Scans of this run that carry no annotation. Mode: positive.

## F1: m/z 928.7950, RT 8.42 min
(615.490, 100)
(613.486, 95)
(769.605, 93)
(599.503, 82)
(600.495, 70)
(337.265, 66)
(616.496, 52)
(617.507, 48)
(489.354, 47)
(339.291, 42)
(279.229, 41)
(601.517, 40)
(119.082, 39)
(754.629, 37)
(597.482, 37)
(293.199, 36)
(877.732, 33)
(261.219, 31)
(335.258, 31)
(235.245, 31)
(653.533, 31)
(698.482, 30)

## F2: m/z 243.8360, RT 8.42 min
(207.031, 100)
(170.154, 16)
(160.952, 13)
(215.105, 12)
(202.057, 12)
(124.922, 11)
(67.053, 11)
(201.050, 9)
(203.053, 9)
(202.047, 9)
(102.014, 8)
(147.120, 8)
(124.091, 6)
(106.072, 5)
(165.025, 5)
(202.018, 5)
(128.965, 5)
(205.043, 5)
(225.053, 5)
(209.009, 5)
(144.908, 5)
(114.958, 4)

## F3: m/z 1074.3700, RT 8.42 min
(355.070, 100)
(356.070, 48)
(341.017, 47)
(281.050, 43)
(357.077, 30)
(266.990, 26)
(429.088, 17)
(342.020, 15)
(282.047, 14)
(430.088, 14)
(223.068, 13)
(343.013, 11)
(300.056, 10)
(267.006, 9)
(371.099, 9)
(222.084, 8)
(357.055, 6)
(268.986, 6)
(225.048, 6)
(324.988, 6)
(207.034, 6)
(624.491, 5)

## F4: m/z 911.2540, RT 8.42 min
(355.070, 100)
(281.053, 83)
(400.984, 66)
(909.709, 53)
(341.013, 48)
(357.052, 44)
(214.914, 31)
(721.828, 28)
(429.078, 28)
(415.026, 27)
(576.474, 27)
(490.046, 26)
(631.480, 26)
(357.074, 24)
(135.102, 24)
(618.113, 23)
(223.068, 21)
(436.845, 20)
(147.118, 20)
(900.511, 20)
(402.980, 20)
(476.853, 19)

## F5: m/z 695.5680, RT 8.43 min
(695.561, 100)
(214.916, 18)
(678.554, 14)
(277.157, 14)
(281.051, 14)
(207.034, 13)
(645.525, 12)
(309.190, 11)
(639.990, 11)
(677.561, 10)
(355.071, 10)
(145.065, 9)
(350.183, 9)
(277.169, 8)
(249.171, 8)
(267.177, 8)
(183.083, 7)
(341.018, 7)
(311.192, 7)
(668.276, 7)
(624.089, 7)
(420.794, 7)

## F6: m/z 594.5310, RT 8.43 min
(214.918, 100)
(367.792, 28)
(170.930, 28)
(548.164, 24)
(198.939, 21)
(577.423, 20)
(312.291, 17)
(441.211, 17)
(487.561, 16)
(213.119, 16)
(510.810, 16)
(469.760, 15)
(462.682, 15)
(488.438, 15)
(508.586, 14)
(337.222, 14)
(281.196, 14)
(580.804, 14)
(518.992, 14)
(527.012, 14)
(592.433, 13)
(517.979, 13)

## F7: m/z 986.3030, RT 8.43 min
(357.067, 100)
(356.066, 44)
(341.017, 44)
(358.066, 40)
(283.046, 36)
(431.083, 28)
(355.067, 24)
(281.048, 24)
(430.086, 24)
(343.001, 23)
(905.573, 19)
(966.358, 19)
(343.021, 19)
(612.804, 18)
(345.008, 18)
(919.000, 17)
(979.867, 15)
(587.771, 15)
(922.394, 15)
(282.049, 14)
(828.900, 14)
(692.799, 14)

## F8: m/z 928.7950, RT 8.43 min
(612.307, 100)
(592.848, 59)
(742.391, 56)
(748.337, 53)
(725.782, 51)
(503.228, 45)
(670.959, 43)
(749.083, 43)
(575.479, 43)
(729.721, 42)
(884.452, 42)
(678.321, 41)
(431.003, 40)
(463.958, 38)
(614.325, 38)
(656.316, 37)
(739.418, 37)
(825.893, 37)
(870.772, 37)
(575.155, 37)
(676.738, 37)
(530.141, 36)

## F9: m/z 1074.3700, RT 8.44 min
(784.460, 100)
(1032.269, 90)
(817.023, 69)
(576.509, 64)
(873.092, 64)
(996.380, 64)
(685.143, 62)
(825.682, 61)
(855.006, 56)
(623.188, 55)
(429.080, 54)
(593.429, 53)
(847.297, 52)
(718.486, 49)
(328.037, 47)
(1069.978, 47)
(733.207, 46)
(586.075, 45)
(745.431, 45)
(221.127, 44)
(619.232, 44)
(711.220, 43)

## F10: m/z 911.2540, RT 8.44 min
(841.793, 100)
(814.459, 96)
(767.308, 95)
(621.026, 89)
(355.069, 84)
(771.313, 82)
(161.050, 79)
(737.594, 75)
(640.109, 70)
(709.457, 68)
(717.368, 65)
(768.538, 64)
(630.984, 63)
(400.977, 61)
(840.940, 61)
(666.174, 59)
(673.328, 57)
(536.483, 56)
(802.011, 54)
(523.563, 53)
(668.135, 53)
(456.287, 51)

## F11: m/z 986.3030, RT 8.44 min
(357.070, 100)
(356.068, 46)
(431.090, 34)
(799.450, 30)
(429.082, 26)
(641.658, 24)
(569.453, 24)
(372.098, 24)
(752.257, 23)
(930.803, 23)
(358.075, 22)
(680.524, 22)
(283.044, 22)
(685.681, 22)
(807.457, 21)
(267.998, 20)
(883.664, 20)
(341.022, 20)
(801.352, 20)
(520.904, 19)
(738.560, 19)
(644.707, 19)

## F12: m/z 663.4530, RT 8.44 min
(495.266, 100)
(551.331, 93)
(663.448, 84)
(607.392, 50)
(552.330, 48)
(608.392, 40)
(553.350, 39)
(509.674, 39)
(245.223, 37)
(439.358, 36)
(632.542, 35)
(369.164, 35)
(478.953, 33)
(516.003, 32)
(496.275, 30)
(564.645, 30)
(177.110, 29)
(467.400, 29)
(432.710, 28)
(531.632, 28)
(438.392, 27)
(282.277, 26)

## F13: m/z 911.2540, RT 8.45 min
(716.221, 100)
(656.827, 76)
(736.142, 71)
(712.330, 62)
(707.490, 56)
(847.052, 54)
(894.507, 53)
(680.104, 49)
(551.862, 49)
(341.015, 47)
(617.873, 46)
(628.625, 46)
(826.606, 46)
(603.699, 44)
(328.147, 44)
(643.251, 42)
(692.514, 42)
(686.232, 40)
(809.144, 39)
(702.787, 39)
(769.671, 39)
(664.074, 38)

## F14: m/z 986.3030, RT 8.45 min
(580.668, 100)
(211.160, 81)
(439.823, 67)
(627.382, 63)
(341.020, 60)
(357.066, 55)
(633.157, 49)
(531.853, 47)
(643.279, 42)
(343.018, 42)
(833.139, 41)
(698.205, 39)
(627.147, 37)
(342.018, 37)
(786.276, 37)
(109.027, 36)
(253.193, 36)
(534.491, 36)
(697.215, 36)
(356.059, 35)
(297.259, 35)
(626.876, 35)

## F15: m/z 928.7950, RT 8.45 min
(767.011, 100)
(807.585, 58)
(900.168, 56)
(594.567, 53)
(881.153, 51)
(641.637, 46)
(661.704, 46)
(621.456, 42)
(266.138, 41)
(658.986, 38)
(710.567, 38)
(446.991, 38)
(524.199, 37)
(451.146, 36)
(349.980, 35)
(870.147, 34)
(262.230, 32)
(601.204, 32)
(805.480, 32)
(553.624, 30)
(575.507, 30)
(383.996, 30)

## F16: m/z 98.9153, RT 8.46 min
(92.085, 100)
(84.992, 99)
(89.960, 95)
(56.029, 92)
(76.920, 91)

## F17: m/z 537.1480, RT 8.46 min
(281.051, 100)
(282.051, 32)
(415.036, 22)
(283.049, 19)
(416.037, 12)
(147.066, 11)
(341.018, 10)
(326.964, 9)
(221.085, 8)
(417.031, 8)
(503.105, 7)
(149.046, 6)
(342.016, 5)
(363.789, 5)
(453.784, 4)
(284.047, 4)
(504.102, 4)
(299.057, 3)
(343.017, 3)
(318.792, 3)
(505.107, 3)
(408.787, 3)

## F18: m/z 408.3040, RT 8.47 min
(283.206, 100)
(393.313, 63)
(133.101, 51)
(281.188, 41)
(188.120, 36)
(173.096, 27)
(335.167, 27)
(284.203, 24)
(284.793, 23)
(211.146, 21)
(282.188, 21)
(175.140, 19)
(336.170, 19)
(310.805, 19)
(251.189, 17)
(187.119, 15)
(251.174, 13)
(175.110, 13)
(187.106, 12)
(198.037, 12)
(368.223, 12)
(209.137, 11)

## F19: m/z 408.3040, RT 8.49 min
(335.165, 100)
(283.206, 89)
(393.318, 62)
(188.119, 44)
(333.150, 41)
(336.167, 40)
(282.195, 39)
(173.094, 36)
(318.798, 31)
(281.187, 28)
(327.216, 28)
(251.179, 27)
(334.156, 24)
(284.205, 22)
(369.816, 22)
(262.801, 20)
(267.183, 20)
(368.232, 20)
(141.963, 19)
(327.196, 19)
(370.191, 19)
(147.119, 18)

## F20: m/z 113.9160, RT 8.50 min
(80.931, 100)

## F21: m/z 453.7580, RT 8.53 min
(413.266, 100)
(370.987, 15)
(281.798, 15)
(414.274, 14)
(370.852, 14)
(335.165, 12)
(371.799, 11)
(372.928, 10)
(334.787, 10)
(328.785, 9)
(414.381, 9)
(328.804, 8)
(279.276, 8)
(314.985, 8)
(352.749, 8)
(333.261, 8)
(351.158, 7)
(335.024, 7)
(414.252, 7)
(395.236, 7)
(310.785, 7)
(343.297, 7)

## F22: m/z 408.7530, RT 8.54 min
(335.167, 100)
(246.864, 42)
(336.169, 34)
(368.234, 30)
(310.803, 28)
(370.864, 26)
(226.065, 25)
(274.803, 22)
(170.004, 21)
(325.146, 19)
(370.987, 18)
(251.179, 17)
(326.802, 17)
(334.157, 17)
(184.022, 16)
(328.160, 14)
(310.146, 12)
(269.314, 12)
(264.806, 11)
(286.803, 11)
(155.994, 10)
(262.048, 10)

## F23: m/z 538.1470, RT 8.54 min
(281.051, 100)
(282.052, 89)
(283.048, 65)
(457.098, 44)
(417.035, 28)
(416.036, 26)
(454.786, 18)
(342.018, 17)
(147.065, 17)
(415.035, 15)
(365.790, 14)
(364.790, 13)
(504.108, 13)
(363.786, 11)
(327.971, 11)
(343.018, 10)
(318.787, 10)
(326.968, 10)
(149.046, 9)
(284.045, 9)
(409.791, 9)
(221.087, 8)

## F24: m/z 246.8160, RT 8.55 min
(188.906, 100)
(206.916, 47)
(192.975, 26)
(207.031, 23)
(201.046, 23)
(144.915, 19)
(209.012, 15)
(158.006, 14)
(191.006, 11)
(206.027, 11)
(209.027, 10)
(188.035, 10)
(213.865, 10)
(173.866, 9)
(141.955, 8)
(172.860, 8)
(235.148, 8)
(186.914, 7)
(218.070, 7)
(208.999, 7)
(160.913, 7)
(197.025, 7)

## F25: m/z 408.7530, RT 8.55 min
(335.169, 100)
(333.155, 44)
(198.034, 26)
(314.804, 24)
(212.050, 23)
(281.802, 23)
(320.283, 23)
(370.984, 21)
(240.084, 20)
(326.151, 20)
(327.216, 20)
(275.294, 18)
(141.959, 18)
(310.802, 18)
(325.143, 18)
(325.122, 16)
(368.239, 15)
(301.769, 14)
(280.797, 14)
(197.130, 14)
(330.788, 14)
(304.800, 13)

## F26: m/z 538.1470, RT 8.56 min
(281.052, 100)
(457.098, 97)
(282.051, 83)
(283.051, 56)
(458.104, 27)
(416.039, 25)
(318.794, 20)
(364.792, 18)
(417.035, 17)
(342.020, 14)
(319.799, 13)
(284.049, 12)
(147.064, 12)
(363.788, 12)
(222.089, 11)
(326.968, 11)
(415.040, 11)
(328.964, 10)
(454.786, 10)
(409.791, 9)
(149.047, 9)
(320.796, 9)

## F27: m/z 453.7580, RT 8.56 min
(413.268, 100)
(370.990, 18)
(335.163, 14)
(371.787, 13)
(415.271, 13)
(318.785, 11)
(246.865, 11)
(281.802, 10)
(415.018, 9)
(413.386, 9)
(373.005, 8)
(414.283, 8)
(329.937, 8)
(284.820, 7)
(278.804, 7)
(279.270, 6)
(370.849, 6)
(290.806, 6)
(280.796, 6)
(414.263, 6)
(328.789, 5)
(341.276, 5)

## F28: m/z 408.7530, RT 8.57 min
(335.161, 100)
(370.860, 24)
(318.794, 24)
(335.183, 21)
(212.046, 20)
(97.970, 18)
(330.327, 18)
(277.878, 17)
(370.990, 16)
(201.869, 15)
(225.051, 15)
(320.783, 15)
(334.155, 14)
(254.091, 14)
(326.118, 14)
(328.155, 13)
(287.774, 12)
(285.803, 12)
(309.808, 12)
(351.014, 12)
(328.937, 11)
(274.807, 11)

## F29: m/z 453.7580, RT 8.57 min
(413.265, 100)
(370.982, 30)
(301.140, 17)
(328.792, 15)
(281.798, 14)
(311.746, 11)
(371.811, 11)
(414.284, 10)
(335.165, 10)
(325.261, 9)
(374.840, 9)
(370.850, 8)
(282.806, 8)
(342.784, 8)
(372.986, 8)
(342.839, 7)
(389.195, 7)
(306.767, 7)
(411.868, 7)
(369.975, 7)
(416.013, 7)
(368.685, 7)

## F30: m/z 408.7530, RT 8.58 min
(335.169, 100)
(325.151, 46)
(318.789, 44)
(246.862, 43)
(337.174, 38)
(275.311, 37)
(326.156, 34)
(368.246, 34)
(350.015, 31)
(141.973, 31)
(212.046, 28)
(333.143, 27)
(246.874, 26)
(184.017, 26)
(240.082, 26)
(327.214, 26)
(336.166, 24)
(322.801, 23)
(370.852, 22)
(338.181, 22)
(155.989, 21)
(317.338, 21)

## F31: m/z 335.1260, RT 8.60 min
(217.858, 100)
(254.857, 90)
(226.873, 73)
(256.858, 68)
(210.870, 61)
(146.936, 29)
(253.829, 28)
(254.876, 27)
(212.857, 25)
(253.855, 22)
(129.881, 20)
(318.801, 20)
(255.832, 19)
(227.878, 19)
(208.832, 18)
(255.867, 17)
(255.855, 17)
(254.082, 17)
(275.953, 16)
(253.080, 16)
(172.860, 16)
(180.870, 16)

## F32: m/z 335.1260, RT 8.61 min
(217.864, 100)
(254.860, 80)
(253.840, 79)
(210.865, 74)
(226.874, 68)
(256.855, 60)
(255.851, 43)
(172.865, 33)
(217.851, 26)
(212.863, 24)
(212.827, 24)
(293.111, 23)
(276.965, 21)
(224.870, 20)
(254.825, 19)
(255.066, 19)
(245.233, 18)
(173.874, 14)
(228.873, 14)
(251.028, 14)
(209.875, 14)
(235.950, 14)

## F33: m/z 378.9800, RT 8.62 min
(274.800, 100)
(341.015, 98)
(337.179, 82)
(318.788, 65)
(229.861, 49)
(339.158, 30)
(294.232, 28)
(297.131, 28)
(297.112, 26)
(261.828, 25)
(246.864, 21)
(290.787, 20)
(170.863, 20)
(319.791, 18)
(335.171, 18)
(300.909, 18)
(334.177, 17)
(218.878, 17)
(228.800, 16)
(116.975, 16)
(164.875, 16)
(213.868, 16)

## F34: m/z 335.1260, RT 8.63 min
(226.873, 100)
(253.854, 98)
(254.861, 74)
(256.853, 62)
(210.864, 61)
(217.854, 54)
(253.824, 36)
(254.877, 34)
(253.087, 28)
(212.862, 26)
(173.872, 24)
(208.827, 23)
(228.873, 22)
(146.939, 22)
(212.831, 22)
(198.882, 21)
(209.840, 21)
(182.887, 20)
(235.866, 18)
(227.876, 17)
(275.954, 17)
(166.875, 16)

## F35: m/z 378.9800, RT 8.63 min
(318.795, 100)
(337.177, 85)
(274.801, 83)
(341.009, 61)
(318.779, 53)
(337.190, 45)
(338.185, 32)
(363.790, 31)
(319.792, 28)
(316.779, 25)
(341.024, 24)
(141.956, 23)
(257.097, 22)
(244.782, 20)
(275.810, 19)
(274.816, 18)
(252.825, 16)
(255.898, 16)
(172.863, 16)
(208.820, 15)
(297.114, 14)
(293.119, 13)

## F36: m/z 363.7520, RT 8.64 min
(229.858, 100)
(318.785, 49)
(230.861, 43)
(325.143, 41)
(318.802, 24)
(211.015, 23)
(274.806, 23)
(317.019, 23)
(172.862, 23)
(275.320, 23)
(285.094, 22)
(283.096, 22)
(290.788, 21)
(314.801, 20)
(217.855, 20)
(219.091, 20)
(323.131, 17)
(141.958, 17)
(97.965, 17)
(316.799, 16)
(251.176, 15)
(292.363, 15)

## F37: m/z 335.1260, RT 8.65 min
(226.873, 100)
(217.856, 73)
(254.857, 54)
(256.857, 53)
(210.867, 38)
(253.085, 36)
(253.856, 35)
(146.940, 28)
(212.865, 28)
(253.837, 27)
(256.845, 27)
(254.877, 27)
(225.889, 24)
(255.844, 24)
(212.822, 24)
(276.973, 22)
(252.856, 22)
(217.869, 22)
(255.860, 19)
(295.132, 18)
(180.869, 17)
(190.854, 16)

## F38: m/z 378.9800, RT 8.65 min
(318.791, 100)
(274.803, 84)
(337.182, 69)
(341.002, 45)
(297.118, 43)
(335.176, 36)
(341.020, 35)
(246.812, 34)
(338.185, 33)
(273.791, 20)
(246.803, 19)
(319.787, 19)
(363.781, 19)
(296.130, 18)
(259.843, 17)
(252.824, 16)
(316.796, 16)
(276.803, 16)
(334.145, 16)
(218.859, 15)
(293.850, 15)
(268.312, 14)

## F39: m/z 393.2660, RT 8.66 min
(311.165, 100)
(351.019, 32)
(312.172, 31)
(141.954, 22)
(314.787, 21)
(268.179, 18)
(314.817, 18)
(309.160, 17)
(141.966, 17)
(312.868, 17)
(311.125, 17)
(313.109, 14)
(354.023, 13)
(309.143, 13)
(310.160, 13)
(242.814, 13)
(244.785, 12)
(284.972, 12)
(306.112, 11)
(289.790, 11)
(331.117, 11)
(263.930, 10)

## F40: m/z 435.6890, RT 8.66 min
(397.296, 100)
(312.174, 74)
(318.791, 69)
(311.165, 56)
(353.178, 43)
(334.014, 38)
(353.760, 36)
(308.761, 27)
(355.767, 23)
(310.159, 22)
(246.864, 22)
(201.865, 22)
(417.027, 21)
(331.795, 20)
(393.302, 20)
(285.167, 19)
(394.301, 18)
(330.787, 17)
(330.803, 16)
(343.805, 16)
(155.988, 15)
(289.790, 15)

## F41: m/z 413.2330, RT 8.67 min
(326.968, 100)
(334.836, 78)
(218.867, 53)
(301.146, 38)
(335.179, 34)
(318.796, 31)
(296.293, 30)
(330.960, 29)
(334.166, 29)
(285.762, 28)
(298.781, 27)
(274.798, 27)
(285.788, 26)
(332.843, 24)
(272.813, 24)
(331.838, 23)
(389.702, 22)
(229.187, 20)
(298.803, 20)
(172.855, 20)
(205.159, 19)
(320.788, 19)

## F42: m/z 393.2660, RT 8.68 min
(311.163, 100)
(200.983, 65)
(311.180, 55)
(309.155, 53)
(156.993, 46)
(314.799, 42)
(302.294, 27)
(269.813, 26)
(312.166, 26)
(240.087, 25)
(351.018, 25)
(318.804, 25)
(353.173, 23)
(313.921, 22)
(268.174, 22)
(282.843, 22)
(318.782, 19)
(274.804, 18)
(310.178, 18)
(354.133, 18)
(329.176, 18)
(230.892, 17)

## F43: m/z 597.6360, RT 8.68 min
(435.717, 100)
(318.796, 90)
(473.346, 63)
(365.951, 60)
(426.784, 60)
(442.165, 59)
(458.993, 54)
(514.310, 53)
(472.355, 49)
(464.986, 47)
(447.713, 45)
(465.738, 45)
(385.697, 42)
(330.779, 42)
(436.291, 40)
(373.663, 38)
(543.474, 38)
(442.922, 37)
(474.654, 37)
(361.873, 36)
(440.196, 35)
(448.698, 35)

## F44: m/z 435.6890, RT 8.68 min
(312.172, 100)
(311.168, 96)
(397.294, 85)
(318.789, 46)
(353.759, 46)
(246.863, 38)
(353.171, 33)
(309.152, 31)
(173.043, 30)
(334.016, 30)
(330.791, 28)
(274.799, 26)
(314.797, 25)
(285.164, 24)
(398.294, 21)
(315.783, 18)
(418.717, 18)
(331.757, 17)
(141.968, 16)
(184.015, 15)
(353.775, 15)
(201.858, 14)

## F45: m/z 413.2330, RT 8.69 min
(335.163, 100)
(326.968, 91)
(318.792, 70)
(334.836, 59)
(316.800, 48)
(286.811, 45)
(328.798, 34)
(375.293, 34)
(318.773, 28)
(172.865, 26)
(319.789, 24)
(332.835, 24)
(290.853, 23)
(328.952, 23)
(326.790, 23)
(289.794, 22)
(265.006, 21)
(328.973, 19)
(287.782, 19)
(334.181, 19)
(301.786, 18)
(293.810, 18)

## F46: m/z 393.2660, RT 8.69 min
(311.167, 100)
(312.173, 32)
(309.150, 27)
(351.025, 24)
(353.173, 23)
(311.125, 19)
(156.988, 14)
(221.888, 13)
(281.837, 12)
(314.797, 11)
(313.103, 11)
(156.997, 11)
(273.798, 11)
(244.881, 10)
(352.162, 10)
(172.860, 9)
(216.876, 9)
(310.802, 9)
(286.807, 9)
(271.198, 9)
(234.848, 9)
(311.040, 9)

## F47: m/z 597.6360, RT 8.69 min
(318.795, 100)
(246.864, 39)
(95.082, 33)
(451.691, 31)
(465.207, 30)
(501.070, 28)
(442.789, 27)
(525.472, 27)
(385.200, 25)
(507.660, 25)
(544.829, 24)
(317.799, 22)
(434.220, 22)
(496.696, 22)
(543.463, 21)
(472.692, 21)
(434.433, 20)
(444.845, 20)
(515.921, 20)
(558.015, 20)
(274.791, 20)
(470.003, 19)

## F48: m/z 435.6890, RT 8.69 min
(311.167, 100)
(397.295, 85)
(312.172, 74)
(285.165, 49)
(318.795, 39)
(378.005, 22)
(353.177, 22)
(246.860, 20)
(394.301, 20)
(212.050, 20)
(313.167, 18)
(398.307, 17)
(312.805, 16)
(201.861, 16)
(330.791, 16)
(202.869, 15)
(396.268, 15)
(227.811, 15)
(173.029, 14)
(217.053, 14)
(334.019, 14)
(356.183, 13)

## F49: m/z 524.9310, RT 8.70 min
(483.112, 100)
(337.169, 45)
(318.792, 45)
(484.121, 30)
(437.720, 24)
(274.800, 24)
(443.085, 22)
(349.739, 20)
(409.785, 18)
(436.723, 16)
(246.861, 16)
(318.774, 14)
(446.084, 14)
(353.769, 14)
(347.724, 13)
(389.236, 13)
(398.224, 12)
(336.168, 12)
(443.062, 12)
(445.797, 11)
(367.316, 11)
(330.222, 10)

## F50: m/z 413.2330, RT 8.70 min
(334.831, 100)
(326.969, 98)
(318.788, 88)
(335.162, 85)
(327.957, 85)
(301.138, 76)
(335.186, 60)
(330.789, 50)
(172.862, 45)
(333.175, 45)
(283.796, 43)
(326.794, 40)
(242.809, 39)
(335.016, 38)
(316.793, 36)
(315.794, 35)
(290.847, 34)
(333.003, 34)
(217.848, 33)
(354.958, 32)
(331.138, 30)
(152.152, 28)

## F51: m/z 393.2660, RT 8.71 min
(311.166, 100)
(309.149, 15)
(314.804, 13)
(268.184, 12)
(244.844, 12)
(220.862, 12)
(312.168, 12)
(351.165, 10)
(313.172, 10)
(219.961, 9)
(218.874, 9)
(314.903, 8)
(312.135, 8)
(284.798, 7)
(377.331, 7)
(353.187, 7)
(318.793, 7)
(311.072, 7)
(200.991, 6)
(270.804, 6)
(352.027, 6)
(172.985, 5)

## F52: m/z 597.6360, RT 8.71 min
(318.794, 100)
(274.803, 72)
(567.097, 54)
(444.398, 49)
(448.300, 47)
(456.151, 40)
(553.029, 40)
(290.793, 39)
(507.603, 38)
(580.571, 36)
(319.789, 35)
(518.084, 33)
(271.808, 32)
(490.756, 30)
(269.858, 29)
(435.742, 29)
(478.144, 29)
(316.793, 29)
(394.730, 28)
(534.644, 28)
(188.911, 28)
(133.102, 26)

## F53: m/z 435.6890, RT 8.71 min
(311.167, 100)
(397.292, 58)
(312.174, 31)
(201.865, 26)
(285.172, 26)
(353.765, 25)
(330.796, 23)
(318.794, 22)
(356.180, 20)
(353.188, 18)
(314.797, 17)
(313.172, 16)
(334.021, 16)
(184.021, 15)
(324.776, 15)
(393.293, 15)
(331.782, 14)
(396.289, 12)
(246.859, 12)
(305.764, 11)
(170.002, 11)
(353.167, 11)

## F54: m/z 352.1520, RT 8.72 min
(254.870, 100)
(266.997, 44)
(254.858, 43)
(295.835, 40)
(269.079, 38)
(162.879, 34)
(267.842, 30)
(270.825, 29)
(252.876, 26)
(310.151, 26)
(230.881, 26)
(257.021, 25)
(255.864, 24)
(274.849, 22)
(318.790, 22)
(183.889, 21)
(211.874, 20)
(168.886, 17)
(200.985, 17)
(246.865, 17)
(218.872, 17)
(256.997, 16)

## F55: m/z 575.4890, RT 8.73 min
(575.495, 100)
(381.746, 9)
(460.716, 9)
(266.998, 9)
(572.196, 9)
(383.151, 8)
(492.959, 8)
(441.182, 7)
(489.050, 7)
(365.197, 7)
(318.792, 6)
(448.889, 6)
(476.717, 6)
(402.780, 5)
(423.267, 5)
(482.688, 5)
(315.726, 5)
(290.802, 5)
(404.789, 5)
(331.802, 5)
(412.715, 5)
(475.018, 4)

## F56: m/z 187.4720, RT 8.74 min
(104.952, 100)
(149.968, 59)
(98.957, 56)
(145.978, 52)
(107.954, 48)
(122.959, 26)
(127.983, 26)
(105.955, 24)
(133.051, 23)
(131.936, 23)
(109.973, 22)
(164.991, 20)
(146.005, 19)
(122.966, 18)
(111.942, 18)
(106.972, 17)
(80.942, 17)
(77.037, 15)
(61.948, 14)
(147.972, 14)
(108.971, 13)
(121.974, 13)

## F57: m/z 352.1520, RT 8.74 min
(254.865, 100)
(242.830, 38)
(267.004, 34)
(272.878, 23)
(156.990, 21)
(270.823, 20)
(255.869, 19)
(309.076, 16)
(231.863, 15)
(194.084, 14)
(230.865, 13)
(278.862, 12)
(252.874, 12)
(274.799, 11)
(249.834, 11)
(180.045, 10)
(313.132, 10)
(238.845, 9)
(272.816, 9)
(225.830, 9)
(308.140, 9)
(339.047, 8)

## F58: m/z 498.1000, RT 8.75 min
(434.080, 100)
(318.790, 80)
(370.005, 55)
(356.005, 38)
(408.111, 35)
(401.752, 33)
(230.967, 33)
(370.924, 32)
(379.059, 31)
(374.732, 29)
(406.098, 28)
(454.096, 27)
(340.969, 26)
(415.037, 26)
(388.827, 25)
(247.860, 24)
(316.797, 24)
(384.715, 23)
(457.072, 23)
(406.758, 22)
(365.771, 21)
(328.966, 21)

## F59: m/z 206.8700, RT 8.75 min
(126.015, 100)
(96.957, 73)
(96.964, 51)
(114.949, 49)
(145.989, 48)
(192.052, 48)
(113.962, 47)
(169.026, 46)
(138.956, 39)
(111.983, 35)
(146.896, 35)
(190.067, 35)
(126.949, 34)
(165.069, 33)
(94.967, 32)
(181.101, 29)
(165.081, 28)
(126.969, 27)
(188.092, 25)
(179.085, 25)
(129.968, 23)
(139.120, 23)

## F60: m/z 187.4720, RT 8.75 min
(104.954, 100)
(149.965, 83)
(145.984, 41)
(98.959, 33)
(108.954, 26)
(100.956, 25)
(112.948, 25)
(161.100, 19)
(119.088, 18)
(145.975, 17)
(80.939, 16)
(144.988, 16)
(135.042, 15)
(105.919, 13)
(121.961, 13)
(146.029, 12)
(131.933, 12)
(167.016, 11)
(91.055, 9)
(78.965, 8)
(107.955, 8)
(102.951, 7)

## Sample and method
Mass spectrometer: Xevo TQ MS
Sample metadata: run type: blank
Data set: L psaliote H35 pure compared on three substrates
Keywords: Hyperparasite fungi
